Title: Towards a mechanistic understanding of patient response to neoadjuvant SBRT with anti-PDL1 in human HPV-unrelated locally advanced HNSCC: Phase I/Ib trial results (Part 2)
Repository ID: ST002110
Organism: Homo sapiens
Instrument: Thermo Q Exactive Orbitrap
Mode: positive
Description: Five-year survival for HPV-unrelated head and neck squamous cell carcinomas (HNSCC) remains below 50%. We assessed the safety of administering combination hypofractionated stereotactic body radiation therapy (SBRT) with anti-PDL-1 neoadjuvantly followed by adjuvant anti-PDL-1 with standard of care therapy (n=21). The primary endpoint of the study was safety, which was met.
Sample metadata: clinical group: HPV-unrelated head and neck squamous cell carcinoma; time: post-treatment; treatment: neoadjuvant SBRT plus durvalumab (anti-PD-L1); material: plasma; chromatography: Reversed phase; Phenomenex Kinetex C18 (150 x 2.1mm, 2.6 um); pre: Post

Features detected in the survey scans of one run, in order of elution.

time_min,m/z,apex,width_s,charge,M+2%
0.63,207.051,3.5e5,2,-,-
0.63,270.977,3.4e5,2,-,-
0.63,161.128,3.3e5,4,-,-
0.63,317.115,2.9e5,3,-,-
0.63,343.025,2.6e5,2,-,-
0.63,155.079,2.2e5,3,-,-
0.63,286.951,1.8e5,2,-,-
0.63,307.892,1.5e5,2,-,-
0.63,193.035,1.3e5,1,-,-
0.63,731.801,1.2e5,2,-,-
0.64,828.806,3.7e5,1,-,-
0.64,744.843,3.5e5,1,-,-
0.64,886.759,3.3e5,1,-,-
0.64,720.837,2.7e5,2,-,-
0.64,201.089,2.4e5,3,-,-
0.64,263.013,2.1e5,1,-,-
0.64,336.015,1.3e5,2,-,-
0.64,769.806,1.1e5,1,-,-
0.64,132.987,1.1e5,1,-,-
0.64,328.884,3.9e5,1,-,-
0.64,276.871,3.6e5,1,-,-
0.64,192.910,2.7e5,2,-,-
0.64,79.990,2.5e5,2,-,-
0.64,188.176,2.2e5,3,-,-
0.64,216.014,1.9e5,2,-,-
0.64,235.056,1.7e5,2,-,-
0.64,105.042,1.7e5,3,-,-
0.64,199.991,1.2e5,1,-,-
0.64,284.995,1.2e5,1,-,-
0.64,213.074,1.1e5,1,-,-
0.65,616.812,3.3e5,1,-,-
0.65,116.891,2.3e5,1,-,-
0.65,165.988,1.9e5,1,-,-
0.65,100.917,1.4e5,1,-,-
0.66,155.043,3.8e5,2,-,-
0.66,152.032,3.1e5,2,-,-
0.66,264.972,3.0e5,1,-,-
0.66,170.092,3.0e5,4,-,-
0.66,118.061,2.8e5,1,-,-
0.66,88.038,2.2e5,3,-,-
0.66,222.988,1.7e5,1,-,-
0.66,209.012,1.1e5,1,-,-
0.66,133.061,4.0e5,2,-,-
0.66,180.904,3.8e5,2,-,-
0.66,170.043,3.3e5,1,-,-
0.66,207.998,2.7e5,1,-,-
0.66,115.063,2.2e5,1,-,-
0.66,185.960,1.7e5,1,-,-
0.66,178.008,1.7e5,2,-,-
0.66,158.922,1.6e5,2,-,-
0.66,238.862,1.2e5,1,-,-
0.67,399.090,3.9e5,2,-,-
0.67,79.042,3.5e5,3,-,-
0.67,131.106,3.4e5,2,-,-
0.67,276.119,2.9e5,2,-,-
0.67,279.055,2.1e5,3,-,-
0.67,94.065,1.9e5,1,-,-
0.67,381.025,2.2e5,2,-,-
0.67,144.065,2.1e5,3,-,-
0.67,277.019,1.8e5,2,-,-
0.68,390.991,3.4e5,3,-,-
0.68,355.033,2.5e5,4,-,-
0.68,339.067,2.2e5,4,-,-
0.68,959.196,1.5e5,3,-,-
0.68,273.047,1.5e5,2,-,-
0.68,179.048,1.4e5,2,-,-
0.68,119.083,3.8e5,2,-,-
0.68,122.096,3.5e5,1,-,-
0.68,176.128,3.5e5,1,-,-
0.68,192.159,3.4e5,1,-,-
0.68,290.159,3.4e5,1,-,-
0.68,143.118,3.3e5,1,-,-
0.68,200.128,3.3e5,1,-,-
0.68,175.108,2.9e5,2,-,-
0.68,943.225,2.8e5,2,-,-
0.68,247.128,2.6e5,1,-,-
0.68,170.032,2.1e5,2,-,-
0.68,899.259,2.1e5,1,-,-
0.68,141.066,1.9e5,2,-,-
0.68,412.196,1.9e5,1,-,-
0.68,529.088,1.8e5,1,-,-
0.68,965.205,1.6e5,1,-,-
0.68,171.076,1.4e5,3,-,-
0.68,91.054,1.1e5,2,-,-
0.68,187.058,9.1e4,1,-,-
0.68,101.059,8.1e4,2,-,-
0.69,219.097,3.9e5,2,-,-
0.69,505.089,3.7e5,2,-,-
0.69,209.092,3.6e5,1,-,-
0.69,269.123,3.5e5,2,-,-
0.69,271.089,3.3e5,3,-,-
0.69,226.044,3.2e5,2,-,-
0.69,148.042,3.2e5,2,-,-
0.69,173.092,3.0e5,4,-,-
0.69,263.087,2.9e5,2,-,-
0.69,389.988,2.9e5,3,-,-
0.69,210.061,2.7e5,1,-,-
0.69,231.098,2.6e5,2,-,-
0.69,356.009,2.6e5,2,-,-
0.69,350.084,2.6e5,1,-,-
0.69,276.144,2.6e5,1,-,-
0.69,270.958,2.4e5,2,-,-
0.69,391.986,2.3e5,2,-,-
0.69,149.060,2.3e5,2,-,-
0.69,286.128,2.2e5,1,-,-
0.69,230.095,2.1e5,2,-,-
0.69,158.117,1.9e5,2,-,-
0.69,124.036,1.9e5,2,-,-
0.69,123.055,1.9e5,3,-,-
0.69,282.119,1.7e5,2,-,-
0.69,142.086,1.4e5,2,-,-
0.69,103.054,1.2e5,3,-,-
0.69,937.215,8.2e4,5,-,-
0.69,191.017,3.9e5,2,-,-
0.69,345.128,3.7e5,1,-,-
0.69,140.011,2.4e5,5,-,-
0.69,212.999,2.2e5,2,-,-
0.69,90.507,2.2e5,4,-,-
0.69,144.081,1.9e5,2,-,-
0.69,676.054,1.7e5,5,-,-
0.69,250.180,1.6e5,2,-,-
0.69,256.058,1.5e5,2,-,-
0.69,103.050,1.4e5,10,-,-
0.69,451.013,1.3e5,2,-,-
0.69,463.088,1.0e5,2,-,-
0.69,131.049,1.0e5,1,-,-
0.69,210.050,9.7e4,1,-,-
0.70,185.115,3.8e5,2,-,-
0.70,134.045,3.6e5,4,-,-
0.70,156.077,3.4e5,2,-,-
0.70,435.038,3.4e5,3,-,-
0.70,185.128,2.6e5,4,-,-
0.70,181.026,2.4e5,2,-,-
0.70,457.020,2.2e5,2,-,-
0.70,387.970,2.2e5,3,-,-
0.70,265.024,2.1e5,2,-,-
0.70,146.060,2.1e5,3,-,-
0.70,511.107,1.8e5,3,-,-
0.70,261.131,1.8e5,2,-,-
0.70,472.993,1.5e5,3,-,-
0.70,243.052,1.5e5,2,-,-
0.70,376.020,1.4e5,4,-,-
0.70,112.519,1.2e5,2,-,-
0.70,124.087,9.6e4,5,-,-
0.70,115.075,7.1e4,2,-,-
0.70,140.986,3.8e5,2,-,-
0.70,125.986,3.4e5,7,-,-
0.70,233.113,3.1e5,2,-,-
0.70,100.011,2.9e5,2,-,-
0.70,176.953,2.5e5,8,-,-
0.70,258.109,2.1e5,3,-,-
0.70,548.054,2.0e5,2,-,-
0.70,570.036,2.0e5,2,-,-
0.70,186.981,1.9e5,2,-,-
0.70,239.149,1.8e5,2,-,-
0.70,97.991,1.2e5,7,-,-
0.70,140.903,1.1e5,1,-,-
0.70,261.046,1.1e5,2,-,-
0.70,686.070,8.9e4,7,-,-
0.71,383.964,3.9e5,3,-,-
0.71,389.972,3.9e5,3,-,-
0.71,246.169,3.1e5,4,-,-
0.71,215.983,3.0e5,6,-,-
0.71,191.102,2.5e5,10,-,-
0.71,405.946,2.4e5,3,-,-
0.71,151.039,2.3e5,3,-,-
0.71,123.040,1.7e5,9,-,-
0.71,219.043,1.4e5,4,-,-
0.71,211.069,1.4e5,3,-,-
0.71,698.035,1.3e5,3,-,-
0.71,419.941,1.3e5,4,-,-
0.71,221.024,1.2e5,1,-,-
0.71,365.995,1.1e5,2,-,-
0.71,704.044,1.0e5,2,-,-
0.71,312.952,9.7e4,2,-,-
0.72,171.149,3.9e5,65,-,-
0.72,111.039,3.0e5,9,-,-
0.72,682.064,2.5e5,5,-,-
0.72,696.058,1.1e5,6,-,-
0.72,158.154,9.5e4,3,-,-
0.72,91.027,7.8e4,1,-,-
0.72,339.037,2.0e5,6,-,-
0.72,631.128,1.2e5,6,-,-
0.72,112.520,1.0e5,2,-,-
0.72,119.083,9.0e4,2,-,-
0.72,228.232,6.1e4,3,-,-
0.73,75.947,1.7e5,5,-,-
0.73,386.972,1.1e5,6,-,-
0.73,192.050,1.0e5,9,-,-
0.73,101.047,5.2e4,8,-,-
0.73,86.060,3.6e5,7,-,-
0.73,97.076,1.8e5,11,-,-
0.73,921.241,1.1e5,5,-,-
0.73,150.027,1.0e5,5,-,-
0.73,680.060,9.6e4,7,-,-
0.73,85.078,7.3e4,6,-,-
0.73,172.152,6.8e4,3,-,-
0.74,133.069,1.9e5,8,-,-
0.74,175.511,1.7e5,5,-,-
0.74,391.283,8.2e4,8,-,-
